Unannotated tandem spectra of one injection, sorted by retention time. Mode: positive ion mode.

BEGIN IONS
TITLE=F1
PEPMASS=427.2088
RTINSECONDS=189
86.0981 17
120.0817 34
162.0917 85
213.1253 30
265.1527 24
307.1645 100
308.1680 19
343.1656 21
425.2760 18
427.2088 56
END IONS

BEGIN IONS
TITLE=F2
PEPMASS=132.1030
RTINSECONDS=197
86.0780 4
86.0994 100
87.0968 4
90.9506 4
100.9349 4
104.0100 8
106.0663 6
113.9650 10
132.1026 72
END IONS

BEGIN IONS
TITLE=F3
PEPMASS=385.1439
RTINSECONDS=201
116.0720 16
120.0819 4
124.0764 5
126.0575 8
180.1030 71
181.1045 7
245.1319 8
273.1261 13
303.1705 100
304.1715 12
END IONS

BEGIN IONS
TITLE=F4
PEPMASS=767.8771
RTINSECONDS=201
180.1022 22
217.1257 35
303.1743 61
325.1501 23
410.1685 100
411.1761 30
764.2946 20
764.3478 29
765.4120 38
767.8763 22
END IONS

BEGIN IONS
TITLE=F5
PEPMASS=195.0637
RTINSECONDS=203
83.9433 5
109.0270 5
120.0800 6
133.0919 6
135.0439 6
150.0935 5
153.1407 5
173.9908 5
177.0632 6
195.0623 100
END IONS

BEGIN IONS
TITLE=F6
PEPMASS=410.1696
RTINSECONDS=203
129.1110 4
166.0503 4
267.1055 5
313.1143 13
314.1149 5
326.1544 5
347.2229 5
393.2289 4
408.2451 6
410.1705 100
END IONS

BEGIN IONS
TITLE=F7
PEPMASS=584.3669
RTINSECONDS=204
199.1803 18
215.1402 10
229.1547 100
230.1566 15
298.2124 9
303.1674 8
305.1343 25
410.1686 30
581.2719 9
584.3657 63
END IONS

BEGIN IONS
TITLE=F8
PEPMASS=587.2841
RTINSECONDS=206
199.1807 4
215.1405 4
227.1764 4
229.1552 24
305.1367 100
306.1368 18
584.3685 12
585.3051 3
585.3641 8
587.2839 8
END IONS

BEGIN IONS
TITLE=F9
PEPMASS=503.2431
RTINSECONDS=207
86.0988 29
120.0805 11
213.1275 12
229.1552 28
243.0823 24
289.1801 11
307.1895 13
485.2332 47
486.2446 12
503.2431 100
END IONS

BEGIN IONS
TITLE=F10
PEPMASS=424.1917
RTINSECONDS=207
116.0722 14
120.0842 12
124.0743 15
129.1080 15
180.1028 100
196.1325 14
303.1695 75
422.2301 16
422.6700 11
424.1894 20
END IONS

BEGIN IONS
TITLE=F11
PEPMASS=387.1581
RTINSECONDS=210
116.0718 6
120.0809 4
138.0898 4
180.1024 100
181.1068 10
245.1277 4
303.1690 10
304.1721 4
305.1864 28
306.1885 4
END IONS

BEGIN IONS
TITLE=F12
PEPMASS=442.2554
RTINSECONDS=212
86.0984 13
116.0721 32
200.1289 23
211.1444 20
215.1386 73
228.1226 63
321.1798 13
327.1919 100
328.1932 22
440.2936 26
END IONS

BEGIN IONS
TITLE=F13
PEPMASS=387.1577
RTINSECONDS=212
116.0759 6
120.0821 6
134.0964 6
180.1016 100
181.1060 14
223.1009 6
303.1747 8
305.1843 14
385.1279 6
385.2009 11
END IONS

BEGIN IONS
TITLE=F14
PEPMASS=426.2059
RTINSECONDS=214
86.0996 8
116.0713 6
120.0821 4
180.1021 100
181.1060 9
305.1875 51
306.1929 7
353.2463 4
424.1841 35
426.2023 7
END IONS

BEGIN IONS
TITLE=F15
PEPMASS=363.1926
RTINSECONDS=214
86.0955 60
116.0731 39
136.0758 48
213.1051 41
218.1174 100
246.1114 48
263.1322 42
336.2001 50
361.1526 84
363.1892 84
END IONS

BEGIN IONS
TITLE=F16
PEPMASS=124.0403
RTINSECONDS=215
80.0504 11
99.9549 6
113.9523 5
124.0401 100
END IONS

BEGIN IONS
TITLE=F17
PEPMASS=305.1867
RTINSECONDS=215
130.0715 16
138.0936 44
166.0865 59
167.0766 17
167.0954 23
171.9207 14
180.1025 100
181.1042 34
269.0834 14
305.1852 82
END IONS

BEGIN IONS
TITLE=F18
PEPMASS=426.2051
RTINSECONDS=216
180.1014 100
181.1065 14
305.1886 73
327.1316 13
353.2484 24
371.2549 49
372.2597 11
389.2691 15
424.1845 46
426.2100 16
END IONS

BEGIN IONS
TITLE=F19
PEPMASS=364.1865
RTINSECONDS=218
84.0460 28
86.0979 42
110.0609 43
120.0814 30
221.1250 30
239.1405 39
246.1112 33
292.1982 36
336.1962 56
364.1824 100
END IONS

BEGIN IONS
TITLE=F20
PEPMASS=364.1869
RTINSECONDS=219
110.0599 25
125.0727 18
193.1294 19
194.1344 16
204.0609 18
221.1252 22
251.1158 17
327.1975 17
336.1916 67
364.1862 100
END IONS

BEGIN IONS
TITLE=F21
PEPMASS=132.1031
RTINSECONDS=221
86.0981 100
88.0130 4
113.9649 12
122.0233 3
132.1029 92
END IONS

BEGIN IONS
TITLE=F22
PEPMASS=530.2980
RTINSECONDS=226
86.0995 27
150.0614 20
217.1326 33
245.1300 27
268.1664 24
360.1892 30
415.2386 21
528.2435 23
528.2697 24
530.2969 100
END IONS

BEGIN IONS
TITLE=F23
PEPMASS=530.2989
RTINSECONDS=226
120.0809 31
171.1116 17
217.1351 56
245.1288 18
263.1361 22
360.1905 23
387.2374 19
528.2579 19
528.2814 18
530.2921 100
END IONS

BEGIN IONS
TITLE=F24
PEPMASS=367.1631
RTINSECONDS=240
81.0733 6
86.0985 8
239.1255 6
270.1099 54
270.1575 5
313.1836 6
365.1150 6
365.1460 8
365.1942 9
367.1621 100
END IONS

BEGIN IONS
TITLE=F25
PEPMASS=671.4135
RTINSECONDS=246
120.0816 12
200.1410 18
217.1344 23
343.1634 13
376.2209 12
473.2765 100
474.2785 17
536.2328 15
591.3129 17
671.4064 67
END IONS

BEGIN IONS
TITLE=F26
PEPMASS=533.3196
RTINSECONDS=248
126.0229 24
199.1490 11
317.2144 11
337.2542 23
462.2672 20
480.2806 100
481.2839 20
498.2830 13
516.3085 16
531.2803 12
END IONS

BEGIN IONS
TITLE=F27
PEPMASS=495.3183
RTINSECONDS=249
156.1386 9
184.0743 5
213.1233 100
214.1279 8
304.1565 6
312.1941 13
462.2690 7
480.2831 10
481.2778 5
495.3187 9
END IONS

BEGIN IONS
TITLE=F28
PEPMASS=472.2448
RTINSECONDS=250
86.1004 7
168.0677 12
180.1022 100
181.1053 16
303.1696 24
304.1724 7
345.1427 6
347.1602 32
470.2343 8
472.2425 77
END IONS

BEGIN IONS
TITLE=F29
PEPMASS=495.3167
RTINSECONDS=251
86.1019 4
116.0725 5
147.0757 4
184.1373 8
213.1230 100
214.1264 15
312.1891 10
462.2769 9
480.2807 10
493.2572 4
END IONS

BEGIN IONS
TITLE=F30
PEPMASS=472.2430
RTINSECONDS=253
180.1018 100
229.0723 15
345.1391 25
347.1578 44
351.1874 21
369.1927 16
433.1578 24
451.1690 51
470.2202 19
472.2424 86
END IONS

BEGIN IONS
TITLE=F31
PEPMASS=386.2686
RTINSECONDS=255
79.0573 11
133.0327 12
161.0982 13
169.1052 11
325.1498 11
353.2428 13
368.2542 12
371.2611 18
384.1568 17
386.2688 100
END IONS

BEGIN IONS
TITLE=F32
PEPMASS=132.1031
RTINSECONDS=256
86.0703 4
86.1004 67
87.1023 21
88.1046 6
95.0693 4
113.9684 5
132.1032 100
END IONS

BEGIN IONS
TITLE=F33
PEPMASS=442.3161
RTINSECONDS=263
245.1561 27
297.1868 29
335.2398 27
343.2613 19
353.2479 89
354.2509 18
371.2586 100
387.2533 26
389.2670 77
442.3159 67
END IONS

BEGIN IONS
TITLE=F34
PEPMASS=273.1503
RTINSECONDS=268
185.0565 32
210.1112 38
223.1142 90
232.1207 54
241.1284 100
249.1288 34
250.1273 49
261.1331 33
262.1490 53
271.1489 82
END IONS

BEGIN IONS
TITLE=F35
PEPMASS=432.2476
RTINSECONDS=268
138.0483 2
204.1030 2
218.1122 2
236.1297 5
289.1873 7
335.1969 13
353.2505 2
427.2147 2
430.2931 2
432.2467 100
END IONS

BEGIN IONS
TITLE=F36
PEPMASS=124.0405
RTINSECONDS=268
96.0443 4
111.0429 5
124.0408 100
END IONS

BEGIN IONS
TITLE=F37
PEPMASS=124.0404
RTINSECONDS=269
121.0333 4
124.0402 100
END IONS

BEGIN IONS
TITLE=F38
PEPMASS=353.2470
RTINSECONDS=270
123.0808 15
165.1621 12
189.1636 15
209.1334 14
221.1891 12
263.2014 15
298.1909 13
333.1259 13
335.2442 16
353.2472 100
END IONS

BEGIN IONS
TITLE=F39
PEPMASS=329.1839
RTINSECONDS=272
124.0309 6
135.0838 7
145.0956 7
202.1696 7
271.1417 8
273.0783 8
273.1524 13
311.7232 11
327.1623 7
329.1830 100
END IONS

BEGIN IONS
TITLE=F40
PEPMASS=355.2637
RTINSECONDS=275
116.0723 10
131.0857 10
133.1022 10
161.1314 13
167.1108 16
227.0813 9
314.1612 13
353.1956 14
353.2337 14
355.2623 100
END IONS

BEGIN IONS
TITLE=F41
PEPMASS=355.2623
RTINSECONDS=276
145.1030 14
157.1009 14
171.1191 14
195.1412 18
303.1611 16
321.1265 18
336.1869 21
353.1930 27
353.2450 37
355.2624 100
END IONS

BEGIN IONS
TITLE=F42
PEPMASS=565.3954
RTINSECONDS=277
213.1208 7
425.2048 7
443.2123 5
445.2301 10
541.1818 9
543.1945 10
561.2226 5
563.2795 8
563.3706 10
565.3964 100
END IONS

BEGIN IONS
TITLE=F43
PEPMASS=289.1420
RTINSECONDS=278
136.0778 9
154.0537 9
170.9757 9
176.9630 9
257.0664 10
260.1336 13
278.1454 9
287.0247 9
287.2896 8
289.1454 100
END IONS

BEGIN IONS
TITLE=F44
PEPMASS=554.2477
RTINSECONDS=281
289.1404 15
500.2154 8
501.2178 3
518.2297 8
519.2270 3
535.2695 3
536.2240 5
537.2321 4
538.2806 4
554.2471 100
END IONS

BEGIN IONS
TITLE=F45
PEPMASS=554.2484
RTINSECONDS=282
180.1014 3
289.1419 14
371.2624 5
500.2137 13
501.2192 5
518.2191 12
536.2335 11
538.2819 4
551.2864 4
554.2458 100
END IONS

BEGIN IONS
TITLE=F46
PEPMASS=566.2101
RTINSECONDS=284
409.2029 8
427.2169 30
445.2278 55
446.2285 12
463.2413 14
525.1857 11
526.1840 6
543.1930 100
544.1966 24
545.1909 8
END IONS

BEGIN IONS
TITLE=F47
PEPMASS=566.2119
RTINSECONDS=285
409.2040 14
427.2152 51
428.2195 13
445.2271 69
446.2297 13
463.2347 10
525.1820 16
543.1937 100
544.1956 22
545.1896 8
END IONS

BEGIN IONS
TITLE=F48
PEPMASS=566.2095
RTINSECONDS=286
409.2055 14
427.2161 52
445.2275 73
446.2339 23
463.2358 20
525.1789 31
526.1870 13
543.1960 100
544.1946 26
545.1891 12
END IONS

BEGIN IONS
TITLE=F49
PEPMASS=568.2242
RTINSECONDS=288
393.2132 21
411.2224 49
429.2304 36
445.2292 18
447.2396 29
527.1976 66
528.2040 16
543.1980 21
545.2086 100
546.2169 26
END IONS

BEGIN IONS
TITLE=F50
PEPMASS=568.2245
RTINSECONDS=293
393.2130 16
411.2236 43
412.2225 14
429.2323 25
447.2438 21
465.2521 10
527.1979 48
528.1993 14
545.2084 100
546.2147 21
END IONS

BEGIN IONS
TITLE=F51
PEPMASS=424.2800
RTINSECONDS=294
168.1392 37
196.1334 100
281.2219 11
309.2156 76
310.2206 12
351.2327 13
371.2587 18
387.2489 13
389.2684 17
424.2796 22
END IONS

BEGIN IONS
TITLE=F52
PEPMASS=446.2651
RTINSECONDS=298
145.1001 12
175.1151 9
217.1573 8
223.1043 8
254.2001 8
303.2061 10
349.2096 24
373.2710 9
389.2719 8
446.2621 100
END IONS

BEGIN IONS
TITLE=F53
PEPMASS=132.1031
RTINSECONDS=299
86.0996 100
91.0578 6
104.0104 3
132.1031 73
END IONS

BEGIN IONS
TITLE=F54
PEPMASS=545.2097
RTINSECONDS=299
355.2621 46
356.2630 32
373.2719 24
411.2165 28
429.2417 34
429.3015 100
430.3003 24
522.2462 32
527.1960 45
545.2104 55
END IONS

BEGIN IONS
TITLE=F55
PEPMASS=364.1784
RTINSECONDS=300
165.0904 69
211.0978 16
245.0854 100
246.0880 10
250.1163 6
291.0893 10
301.1474 44
302.1522 11
347.1509 59
348.1521 20
END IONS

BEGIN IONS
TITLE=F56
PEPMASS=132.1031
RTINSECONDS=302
86.0994 79
87.0987 4
109.0300 4
113.9661 5
132.1030 100
END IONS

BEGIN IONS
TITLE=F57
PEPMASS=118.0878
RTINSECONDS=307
110.3613 5
118.0879 100
END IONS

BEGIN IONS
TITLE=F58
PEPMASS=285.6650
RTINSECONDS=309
191.1046 17
200.1111 13
215.1215 67
224.1246 100
233.1312 50
242.1362 46
251.1392 81
260.1479 96
263.1530 29
272.1548 58
END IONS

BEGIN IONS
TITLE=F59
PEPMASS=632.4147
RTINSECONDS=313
337.2467 16
355.2607 85
373.2744 64
374.2711 22
391.2898 16
429.2331 24
447.2443 58
448.2550 17
465.2562 45
632.4139 100
END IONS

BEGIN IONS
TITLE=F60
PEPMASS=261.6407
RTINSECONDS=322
143.0608 18
184.0853 15
214.1078 47
223.1170 77
231.1020 15
232.1251 100
241.1293 41
243.1342 17
250.1346 82
251.1353 15
END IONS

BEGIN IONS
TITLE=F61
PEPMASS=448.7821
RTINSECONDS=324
355.2622 18
409.7502 15
411.2185 17
428.2638 15
429.2364 33
436.2621 26
437.2787 51
446.2802 100
446.7810 37
447.2426 58
END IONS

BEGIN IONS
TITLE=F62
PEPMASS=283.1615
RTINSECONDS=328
85.0685 8
133.1077 9
187.0865 7
215.1192 43
224.1260 100
233.1296 41
242.1386 12
272.1578 18
274.1570 12
283.1632 8
END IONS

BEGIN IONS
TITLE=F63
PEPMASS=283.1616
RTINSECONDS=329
159.1193 18
176.0809 11
183.0877 12
196.0948 11
215.1196 38
223.1143 17
224.1273 100
233.1291 48
260.1423 12
272.1604 20
END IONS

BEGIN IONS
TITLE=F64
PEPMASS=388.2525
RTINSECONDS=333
105.0720 12
275.1953 11
335.2366 17
337.2515 15
353.2476 39
354.2536 18
355.2650 100
371.2592 48
373.2740 61
388.2524 21
END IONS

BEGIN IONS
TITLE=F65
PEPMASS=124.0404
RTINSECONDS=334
78.0397 6
112.0360 6
124.0403 100
END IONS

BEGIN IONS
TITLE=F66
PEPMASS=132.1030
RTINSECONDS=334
86.0982 100
87.1076 11
88.0122 4
132.1031 97
END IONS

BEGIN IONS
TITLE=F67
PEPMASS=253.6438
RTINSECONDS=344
107.0891 14
167.0399 13
175.0320 17
215.1148 15
219.1318 18
224.1254 100
233.1290 34
242.1335 13
244.7564 15
245.1471 13
END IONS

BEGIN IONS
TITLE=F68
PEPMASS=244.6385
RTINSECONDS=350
170.0790 12
173.1318 6
189.0904 5
196.0958 6
197.1001 6
206.1155 5
215.1199 13
224.1283 47
233.1300 91
242.1362 100
END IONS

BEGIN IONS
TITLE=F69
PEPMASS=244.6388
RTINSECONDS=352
145.1017 5
170.0794 6
191.1034 3
206.1171 4
215.1220 7
224.1236 27
233.1290 51
234.1328 3
242.1358 100
243.1379 4
END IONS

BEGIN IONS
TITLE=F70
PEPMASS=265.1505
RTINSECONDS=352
190.0988 7
206.1191 11
215.1198 22
224.1248 83
233.1312 90
242.1355 100
243.1375 18
245.1364 9
254.1448 22
263.1474 10
END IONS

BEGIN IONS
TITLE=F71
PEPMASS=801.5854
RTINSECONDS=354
159.1163 5
213.1658 5
337.2532 4
355.2632 100
356.2658 25
373.2733 91
374.2792 19
390.2758 4
391.2830 14
392.2898 5
END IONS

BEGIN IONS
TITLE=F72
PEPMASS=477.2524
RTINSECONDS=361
201.1650 5
395.2253 5
413.2364 9
414.2333 6
431.2461 29
432.2578 8
449.2564 100
450.2611 23
451.2532 4
477.2549 15
END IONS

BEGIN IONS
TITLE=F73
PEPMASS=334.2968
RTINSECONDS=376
105.0744 12
136.0547 18
139.0857 12
163.0498 12
298.2722 14
316.2837 21
317.2194 12
318.2231 13
322.1242 13
334.2937 100
END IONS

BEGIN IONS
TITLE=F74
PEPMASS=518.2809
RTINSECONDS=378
413.2379 19
414.2400 16
431.2474 42
432.2584 11
447.2473 15
449.2581 37
467.2685 39
495.2641 100
496.2675 20
515.3198 11
END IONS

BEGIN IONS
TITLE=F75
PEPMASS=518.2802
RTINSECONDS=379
395.2269 21
413.2400 46
431.2468 34
432.2480 12
449.2626 42
450.2676 15
467.2681 46
468.2788 16
495.2663 100
496.2647 33
END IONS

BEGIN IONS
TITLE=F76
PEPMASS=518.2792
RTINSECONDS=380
395.2295 15
413.2359 57
414.2338 16
431.2470 54
449.2588 37
450.2621 17
467.2690 59
495.2615 100
496.2643 24
515.3465 13
END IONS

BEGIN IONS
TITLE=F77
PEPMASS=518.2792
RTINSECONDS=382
132.1043 23
413.2344 32
414.2437 18
429.2234 24
431.2461 41
447.2466 56
449.2627 20
465.2571 29
467.2722 27
495.2639 100
END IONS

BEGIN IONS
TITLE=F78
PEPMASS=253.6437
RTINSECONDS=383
109.1000 22
157.1372 23
195.1369 32
203.1390 23
215.1180 24
224.1263 100
232.0749 31
233.1338 58
239.1968 28
245.1406 61
END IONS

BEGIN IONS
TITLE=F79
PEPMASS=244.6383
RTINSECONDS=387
86.0968 67
109.0368 57
125.1359 53
158.0687 47
189.0367 52
208.1032 63
224.1241 100
224.9354 48
226.1223 60
232.1251 62
END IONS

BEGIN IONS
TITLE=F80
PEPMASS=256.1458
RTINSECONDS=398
177.0885 16
191.1505 13
206.1114 21
215.1192 14
224.1255 45
225.1269 21
233.1299 100
241.1221 14
245.1426 30
246.1140 11
END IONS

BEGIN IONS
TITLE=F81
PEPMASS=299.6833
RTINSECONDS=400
81.0729 24
96.0910 16
148.0672 16
215.1211 27
238.1360 23
247.1492 38
256.1518 100
265.1602 62
280.2610 74
285.9558 16
END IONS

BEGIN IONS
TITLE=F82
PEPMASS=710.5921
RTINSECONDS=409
282.2779 7
283.2843 2
300.2891 10
318.2998 100
319.3018 19
320.3031 4
END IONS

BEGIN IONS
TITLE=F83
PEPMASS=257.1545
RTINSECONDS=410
81.0729 13
95.0875 19
107.0873 25
184.0918 13
197.1043 17
216.1268 18
225.1333 84
234.1376 100
243.1463 26
246.1479 74
END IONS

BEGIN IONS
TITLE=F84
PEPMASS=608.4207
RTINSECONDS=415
357.2795 92
358.2831 33
395.2258 14
413.2361 21
431.2473 36
447.2399 12
449.2577 51
450.2596 9
467.2672 21
608.4209 100
END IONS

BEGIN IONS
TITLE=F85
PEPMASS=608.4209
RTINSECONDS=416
357.2795 86
358.2825 20
413.2373 26
431.2468 35
432.2527 10
449.2578 42
450.2567 12
467.2671 18
599.9190 11
608.4221 100
END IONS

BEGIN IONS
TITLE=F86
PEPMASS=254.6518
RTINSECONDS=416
159.1189 9
162.0473 10
164.0824 10
170.0776 15
190.1006 9
216.1265 20
225.1326 100
234.1376 79
243.1470 15
246.1489 12
END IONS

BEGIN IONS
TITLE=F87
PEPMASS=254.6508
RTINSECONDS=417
93.0722 12
107.0901 12
186.0927 13
197.1006 13
203.0570 12
216.1287 25
225.1364 100
234.1397 98
243.1408 16
246.1474 12
END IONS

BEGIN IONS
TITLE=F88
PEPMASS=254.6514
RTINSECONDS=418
95.0883 10
164.0803 11
184.0952 15
197.0979 10
216.1324 10
225.1356 66
233.1288 10
234.1390 100
243.1452 25
246.1492 14
END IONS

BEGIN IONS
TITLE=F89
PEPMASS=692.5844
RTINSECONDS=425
121.0998 3
137.1001 3
238.8652 2
252.2690 8
264.2682 7
282.2792 97
283.2792 23
300.2895 100
301.2971 15
689.3857 3
END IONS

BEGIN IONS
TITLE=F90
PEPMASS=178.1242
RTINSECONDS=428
117.0703 6
119.0509 16
120.9696 6
125.0231 9
149.0117 6
154.9446 7
160.0289 10
161.1353 8
167.0247 7
178.1229 100
END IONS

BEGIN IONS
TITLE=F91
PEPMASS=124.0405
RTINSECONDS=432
123.0583 16
123.9681 5
124.0396 100
124.0901 38
END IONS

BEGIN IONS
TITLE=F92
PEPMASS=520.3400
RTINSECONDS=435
125.0048 9
183.1183 12
184.0767 100
186.0790 9
337.2711 11
517.3109 26
517.3503 31
518.2761 12
518.3389 10
520.3359 79
END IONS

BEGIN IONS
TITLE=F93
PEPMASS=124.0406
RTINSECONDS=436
109.9481 8
124.0404 100
END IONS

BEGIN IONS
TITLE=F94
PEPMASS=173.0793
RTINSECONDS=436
109.1011 9
117.9611 5
128.0636 10
130.0615 10
150.0228 26
169.9483 14
173.0790 100
END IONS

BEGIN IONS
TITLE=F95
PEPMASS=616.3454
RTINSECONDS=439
142.0239 9
243.0279 12
247.1652 6
250.0527 6
286.0694 98
287.0680 8
598.3336 10
613.3356 10
614.3515 6
616.3440 100
END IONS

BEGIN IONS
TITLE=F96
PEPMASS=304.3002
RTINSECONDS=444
91.0556 11
212.2390 12
213.2395 3
254.2849 1
255.2876 1
284.2941 4
285.2490 2
285.2968 3
302.3066 8
304.3000 100
END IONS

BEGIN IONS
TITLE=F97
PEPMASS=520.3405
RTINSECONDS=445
184.0752 95
381.2413 12
425.4341 12
479.3116 19
504.3546 13
517.3010 27
517.3500 37
518.3004 16
518.3434 24
520.3339 100
END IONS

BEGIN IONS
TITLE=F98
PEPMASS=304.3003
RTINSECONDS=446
91.0572 8
212.2383 18
213.2422 2
254.2890 2
263.1700 1
282.1664 2
284.2956 5
298.9159 1
302.3055 8
304.2993 100
END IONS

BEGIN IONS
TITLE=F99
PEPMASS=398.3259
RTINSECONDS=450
85.0300 27
107.0878 8
133.9753 9
296.2932 38
311.1942 9
329.2069 10
343.2657 8
396.2018 8
396.2817 10
398.3249 100
END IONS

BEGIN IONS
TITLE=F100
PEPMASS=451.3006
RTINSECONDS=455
121.1066 4
162.0228 5
179.0479 30
282.2822 12
313.2737 100
314.2781 13
393.2433 5
436.2844 23
437.2857 4
451.3027 9
END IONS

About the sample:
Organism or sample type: Mus musculus
Instrument: maXis
This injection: method: reverse phase C18, ESI positive, maXis Impact HD; antibiotics: none; treatment: high-fat diet; extract: ethanol-water (9:1); time: 6 months; material: feces; strain: C57Bl/6; health: T1d, NASH driven HCC; genotype: wild type
Data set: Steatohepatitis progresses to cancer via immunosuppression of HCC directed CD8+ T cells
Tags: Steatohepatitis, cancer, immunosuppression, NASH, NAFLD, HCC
